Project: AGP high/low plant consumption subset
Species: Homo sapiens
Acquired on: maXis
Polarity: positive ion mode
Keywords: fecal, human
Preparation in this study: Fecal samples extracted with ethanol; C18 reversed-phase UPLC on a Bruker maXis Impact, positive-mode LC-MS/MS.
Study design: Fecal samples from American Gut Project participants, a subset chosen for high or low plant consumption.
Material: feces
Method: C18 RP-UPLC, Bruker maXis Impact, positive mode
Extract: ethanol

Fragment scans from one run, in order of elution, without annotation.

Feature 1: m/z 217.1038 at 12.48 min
| m/z (Th) | I |
| :-: | :-: |
| 147.114 | 15.2 |
| 151.937 | 14.1 |
| 169.956 | 10.4 |
| 217.104 | 100.0 |

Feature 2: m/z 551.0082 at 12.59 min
| m/z (Th) | I |
| :-: | :-: |
| 95.009 | 30.6 |
| 115.963 | 72.1 |
| 116.968 | 13.5 |
| 117.962 | 20.3 |
| 127.956 | 13.5 |
| 133.971 | 26.6 |
| 136.990 | 15.8 |
| 137.098 | 17.1 |
| 144.089 | 21.2 |
| 151.976 | 14.4 |
| 190.004 | 16.2 |
| 244.925 | 14.9 |
| 246.928 | 14.4 |
| 247.934 | 26.6 |
| 260.886 | 14.0 |
| 294.898 | 13.5 |
| 307.224 | 14.0 |
| 309.983 | 15.3 |
| 377.232 | 17.1 |
| 415.458 | 14.4 |
| 425.980 | 18.0 |
| 440.277 | 17.6 |
| 445.205 | 18.0 |
| 454.948 | 13.5 |
| 468.235 | 19.4 |
| 470.288 | 18.0 |
| 470.973 | 18.5 |
| 482.327 | 16.7 |
| 489.583 | 14.0 |
| 526.059 | 20.7 |
| 527.998 | 27.9 |
| 528.342 | 19.8 |
| 529.490 | 15.3 |
| 536.999 | 100.0 |
| 537.507 | 14.9 |
| 545.964 | 21.6 |

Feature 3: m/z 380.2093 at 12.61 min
| m/z (Th) | I |
| :-: | :-: |
| 110.071 | 20.6 |
| 131.000 | 43.2 |
| 133.001 | 20.2 |
| 142.983 | 15.6 |
| 154.948 | 14.0 |
| 156.102 | 16.7 |
| 157.014 | 14.0 |
| 159.016 | 17.9 |
| 167.012 | 24.5 |
| 168.040 | 21.8 |
| 176.981 | 15.2 |
| 189.004 | 68.8 |
| 203.020 | 19.8 |
| 222.913 | 15.2 |
| 228.210 | 19.5 |
| 236.897 | 14.4 |
| 237.112 | 19.8 |
| 258.873 | 20.6 |
| 263.892 | 16.3 |
| 276.873 | 16.0 |
| 319.154 | 17.5 |
| 333.902 | 13.6 |
| 334.870 | 19.1 |
| 335.152 | 17.9 |
| 336.869 | 25.3 |
| 337.143 | 16.7 |
| 337.181 | 17.9 |
| 337.837 | 18.7 |
| 339.183 | 54.5 |
| 340.182 | 14.0 |
| 341.178 | 17.9 |
| 354.192 | 15.6 |
| 355.197 | 100.0 |
| 355.715 | 21.0 |
| 357.190 | 32.7 |
| 358.184 | 24.1 |

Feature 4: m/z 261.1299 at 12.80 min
| m/z (Th) | I |
| :-: | :-: |
| 84.079 | 12.3 |
| 92.057 | 16.0 |
| 124.075 | 9.6 |
| 137.039 | 12.8 |
| 150.918 | 6.4 |
| 162.967 | 19.2 |
| 164.908 | 13.2 |
| 166.976 | 20.5 |
| 175.007 | 17.3 |
| 184.990 | 11.4 |
| 214.931 | 14.2 |
| 224.900 | 13.2 |
| 226.890 | 24.2 |
| 233.914 | 16.4 |
| 237.064 | 14.6 |
| 239.019 | 17.8 |
| 253.105 | 25.6 |
| 256.883 | 23.3 |
| 259.120 | 14.6 |
| 261.130 | 100.0 |

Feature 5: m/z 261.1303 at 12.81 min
| m/z (Th) | I |
| :-: | :-: |
| 102.021 | 5.8 |
| 140.897 | 7.6 |
| 145.043 | 12.0 |
| 172.945 | 13.4 |
| 175.004 | 11.7 |
| 196.924 | 9.9 |
| 212.901 | 7.0 |
| 213.971 | 11.7 |
| 218.873 | 14.9 |
| 219.049 | 6.4 |
| 226.900 | 10.8 |
| 237.951 | 9.3 |
| 244.175 | 9.0 |
| 254.888 | 7.9 |
| 261.132 | 100.0 |

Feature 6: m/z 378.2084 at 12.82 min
| m/z (Th) | I |
| :-: | :-: |
| 127.993 | 12.1 |
| 138.983 | 10.2 |
| 140.962 | 11.3 |
| 146.990 | 18.9 |
| 157.998 | 14.3 |
| 158.974 | 13.2 |
| 159.063 | 13.6 |
| 171.007 | 10.6 |
| 173.996 | 13.6 |
| 189.007 | 10.2 |
| 198.035 | 12.8 |
| 206.037 | 10.6 |
| 209.031 | 11.3 |
| 217.068 | 13.2 |
| 232.950 | 13.6 |
| 261.864 | 14.7 |
| 262.814 | 13.6 |
| 263.165 | 14.3 |
| 267.079 | 12.5 |
| 276.940 | 12.1 |
| 308.873 | 12.1 |
| 314.148 | 14.7 |
| 326.941 | 21.5 |
| 331.136 | 13.6 |
| 332.804 | 12.8 |
| 334.818 | 12.5 |
| 335.168 | 62.3 |
| 336.346 | 11.7 |
| 337.166 | 10.6 |
| 337.196 | 18.1 |
| 349.148 | 12.1 |
| 352.909 | 17.7 |
| 355.193 | 100.0 |
| 355.891 | 18.9 |
| 356.044 | 10.6 |
| 356.193 | 29.1 |

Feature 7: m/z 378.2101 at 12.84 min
| m/z (Th) | I |
| :-: | :-: |
| 118.977 | 10.2 |
| 133.970 | 12.2 |
| 135.117 | 9.2 |
| 139.025 | 8.5 |
| 139.983 | 8.1 |
| 153.003 | 9.5 |
| 154.981 | 8.1 |
| 164.031 | 7.9 |
| 165.044 | 9.5 |
| 182.980 | 10.9 |
| 189.003 | 8.5 |
| 199.006 | 8.1 |
| 210.932 | 10.9 |
| 233.101 | 14.3 |
| 237.056 | 9.9 |
| 238.070 | 11.5 |
| 257.933 | 9.0 |
| 270.876 | 11.1 |
| 291.103 | 7.9 |
| 308.980 | 9.2 |
| 313.135 | 10.9 |
| 314.856 | 9.5 |
| 323.872 | 8.1 |
| 330.783 | 11.8 |
| 331.217 | 10.2 |
| 332.867 | 9.0 |
| 335.168 | 24.9 |
| 336.174 | 26.6 |
| 337.171 | 14.8 |
| 337.330 | 8.3 |
| 351.164 | 9.2 |
| 353.181 | 15.2 |
| 354.834 | 11.1 |
| 355.191 | 100.0 |
| 356.197 | 14.6 |
| 372.376 | 11.1 |

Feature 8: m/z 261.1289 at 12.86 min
| m/z (Th) | I |
| :-: | :-: |
| 159.965 | 15.4 |
| 171.011 | 9.6 |
| 178.924 | 17.9 |
| 199.100 | 8.3 |
| 214.013 | 5.4 |
| 231.912 | 11.2 |
| 256.897 | 7.9 |
| 259.119 | 17.9 |
| 261.130 | 100.0 |

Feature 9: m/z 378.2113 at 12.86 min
| m/z (Th) | I |
| :-: | :-: |
| 102.968 | 10.0 |
| 113.057 | 9.8 |
| 127.982 | 14.7 |
| 135.047 | 8.6 |
| 139.990 | 15.6 |
| 146.987 | 10.0 |
| 151.988 | 9.1 |
| 160.988 | 15.8 |
| 165.973 | 8.2 |
| 197.006 | 8.4 |
| 201.030 | 8.2 |
| 218.936 | 13.3 |
| 239.978 | 8.9 |
| 244.014 | 8.4 |
| 277.836 | 9.1 |
| 283.113 | 9.8 |
| 289.046 | 9.8 |
| 300.827 | 8.2 |
| 312.809 | 9.1 |
| 315.874 | 13.5 |
| 317.177 | 12.8 |
| 329.822 | 7.9 |
| 330.883 | 10.0 |
| 331.133 | 9.6 |
| 334.166 | 8.9 |
| 335.159 | 12.1 |
| 335.871 | 7.9 |
| 337.179 | 18.9 |
| 338.189 | 10.7 |
| 343.196 | 8.9 |
| 352.176 | 9.3 |
| 353.174 | 21.9 |
| 355.192 | 100.0 |
| 356.200 | 13.0 |
| 357.228 | 13.3 |
| 378.206 | 8.6 |

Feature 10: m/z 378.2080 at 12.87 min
| m/z (Th) | I |
| :-: | :-: |
| 109.105 | 14.9 |
| 132.985 | 11.8 |
| 150.977 | 14.5 |
| 155.016 | 15.3 |
| 156.992 | 12.6 |
| 161.020 | 17.2 |
| 163.000 | 15.6 |
| 165.037 | 22.5 |
| 174.902 | 13.7 |
| 174.994 | 14.5 |
| 175.020 | 12.2 |
| 197.820 | 18.7 |
| 207.036 | 14.9 |
| 227.031 | 13.7 |
| 232.053 | 19.1 |
| 236.053 | 16.8 |
| 257.894 | 12.2 |
| 296.886 | 13.7 |
| 303.182 | 13.4 |
| 319.185 | 13.7 |
| 330.820 | 13.7 |
| 331.832 | 13.4 |
| 333.170 | 21.8 |
| 335.168 | 77.9 |
| 337.180 | 45.8 |
| 337.217 | 18.3 |
| 338.179 | 19.5 |
| 339.831 | 14.5 |
| 339.976 | 24.8 |
| 351.187 | 14.1 |
| 353.181 | 40.1 |
| 354.091 | 13.4 |
| 355.190 | 100.0 |
| 356.192 | 21.4 |
| 356.927 | 12.6 |
| 370.906 | 18.3 |

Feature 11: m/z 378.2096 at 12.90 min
| m/z (Th) | I |
| :-: | :-: |
| 153.000 | 8.0 |
| 154.010 | 10.8 |
| 160.988 | 6.5 |
| 162.968 | 8.8 |
| 165.040 | 7.8 |
| 171.011 | 6.4 |
| 171.999 | 6.9 |
| 227.051 | 7.1 |
| 239.166 | 8.6 |
| 243.039 | 7.1 |
| 252.279 | 7.8 |
| 259.108 | 6.7 |
| 260.900 | 11.6 |
| 277.100 | 6.5 |
| 280.961 | 6.4 |
| 281.114 | 6.7 |
| 283.104 | 6.7 |
| 305.079 | 7.5 |
| 305.369 | 6.4 |
| 309.141 | 7.1 |
| 310.881 | 6.5 |
| 314.843 | 7.5 |
| 315.850 | 6.5 |
| 324.737 | 10.5 |
| 331.827 | 10.8 |
| 331.972 | 8.0 |
| 333.153 | 14.2 |
| 335.162 | 17.0 |
| 336.157 | 10.7 |
| 337.173 | 7.8 |
| 337.201 | 8.4 |
| 351.143 | 8.6 |
| 352.906 | 9.7 |
| 353.178 | 19.8 |
| 355.193 | 100.0 |
| 356.198 | 21.1 |

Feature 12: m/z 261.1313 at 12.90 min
| m/z (Th) | I |
| :-: | :-: |
| 95.079 | 9.4 |
| 157.031 | 6.9 |
| 162.983 | 12.2 |
| 165.969 | 8.1 |
| 170.928 | 9.7 |
| 176.877 | 6.2 |
| 198.928 | 10.3 |
| 203.138 | 8.1 |
| 212.085 | 11.9 |
| 214.020 | 11.6 |
| 214.919 | 6.9 |
| 216.086 | 10.6 |
| 218.940 | 12.2 |
| 228.889 | 10.9 |
| 233.038 | 3.8 |
| 236.972 | 8.8 |
| 238.026 | 9.4 |
| 249.911 | 10.6 |
| 254.893 | 6.2 |
| 258.862 | 9.7 |
| 261.129 | 100.0 |

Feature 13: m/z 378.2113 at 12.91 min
| m/z (Th) | I |
| :-: | :-: |
| 116.963 | 9.7 |
| 151.975 | 10.1 |
| 176.894 | 9.7 |
| 183.989 | 8.1 |
| 186.131 | 8.3 |
| 199.025 | 8.5 |
| 207.015 | 13.4 |
| 217.037 | 8.1 |
| 226.906 | 8.1 |
| 239.057 | 8.1 |
| 239.202 | 11.1 |
| 253.830 | 8.8 |
| 255.228 | 9.4 |
| 276.819 | 8.1 |
| 285.126 | 8.1 |
| 287.148 | 8.5 |
| 296.903 | 8.3 |
| 305.816 | 10.8 |
| 313.212 | 11.3 |
| 314.855 | 16.4 |
| 333.154 | 14.1 |
| 334.157 | 13.4 |
| 335.165 | 74.7 |
| 336.170 | 28.3 |
| 336.285 | 8.3 |
| 336.875 | 10.6 |
| 337.168 | 12.2 |
| 339.193 | 14.7 |
| 343.856 | 9.0 |
| 351.165 | 13.1 |
| 353.178 | 43.6 |
| 354.194 | 13.8 |
| 355.192 | 100.0 |
| 356.205 | 31.6 |
| 357.204 | 12.0 |
| 376.199 | 11.1 |

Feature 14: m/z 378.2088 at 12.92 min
| m/z (Th) | I |
| :-: | :-: |
| 78.974 | 8.5 |
| 126.064 | 7.1 |
| 126.982 | 7.1 |
| 147.013 | 9.4 |
| 165.037 | 7.7 |
| 175.007 | 8.1 |
| 175.034 | 7.9 |
| 189.026 | 8.9 |
| 199.009 | 11.6 |
| 204.011 | 10.2 |
| 208.050 | 7.9 |
| 227.046 | 8.3 |
| 227.198 | 18.9 |
| 228.067 | 9.1 |
| 255.878 | 9.6 |
| 262.926 | 9.4 |
| 284.863 | 8.1 |
| 285.890 | 8.3 |
| 286.154 | 9.1 |
| 297.126 | 7.7 |
| 306.873 | 7.1 |
| 308.880 | 7.3 |
| 318.388 | 12.9 |
| 322.907 | 8.3 |
| 329.817 | 14.1 |
| 330.924 | 7.3 |
| 333.170 | 10.6 |
| 335.170 | 32.4 |
| 337.185 | 15.2 |
| 352.167 | 7.7 |
| 353.177 | 24.7 |
| 355.193 | 100.0 |
| 356.193 | 26.4 |
| 357.191 | 9.8 |
| 367.336 | 11.2 |
| 375.217 | 14.1 |

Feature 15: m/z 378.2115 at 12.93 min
| m/z (Th) | I |
| :-: | :-: |
| 79.052 | 8.3 |
| 124.969 | 8.5 |
| 148.983 | 10.0 |
| 155.013 | 16.1 |
| 156.960 | 10.2 |
| 156.984 | 8.8 |
| 164.013 | 12.8 |
| 166.015 | 7.8 |
| 167.012 | 8.3 |
| 177.057 | 9.2 |
| 178.046 | 10.4 |
| 180.023 | 10.9 |
| 204.883 | 11.4 |
| 215.063 | 7.8 |
| 224.044 | 11.6 |
| 227.201 | 8.5 |
| 238.018 | 9.0 |
| 257.073 | 9.5 |
| 278.931 | 7.8 |
| 283.115 | 7.8 |
| 283.145 | 8.5 |
| 300.086 | 7.8 |
| 302.772 | 10.4 |
| 311.129 | 10.2 |
| 316.395 | 7.8 |
| 316.963 | 8.3 |
| 329.774 | 8.3 |
| 332.177 | 8.1 |
| 335.165 | 64.5 |
| 336.164 | 19.0 |
| 352.165 | 12.3 |
| 353.174 | 28.0 |
| 355.196 | 100.0 |
| 356.196 | 40.3 |
| 361.120 | 8.1 |
| 378.207 | 8.3 |

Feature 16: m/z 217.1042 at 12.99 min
| m/z (Th) | I |
| :-: | :-: |
| 113.964 | 24.1 |
| 122.032 | 12.5 |
| 131.972 | 4.7 |
| 133.926 | 12.9 |
| 151.939 | 12.5 |
| 159.975 | 7.5 |
| 168.994 | 10.8 |
| 192.948 | 7.1 |
| 192.973 | 13.9 |
| 202.993 | 10.2 |
| 203.876 | 10.8 |
| 207.870 | 7.1 |
| 217.102 | 100.0 |
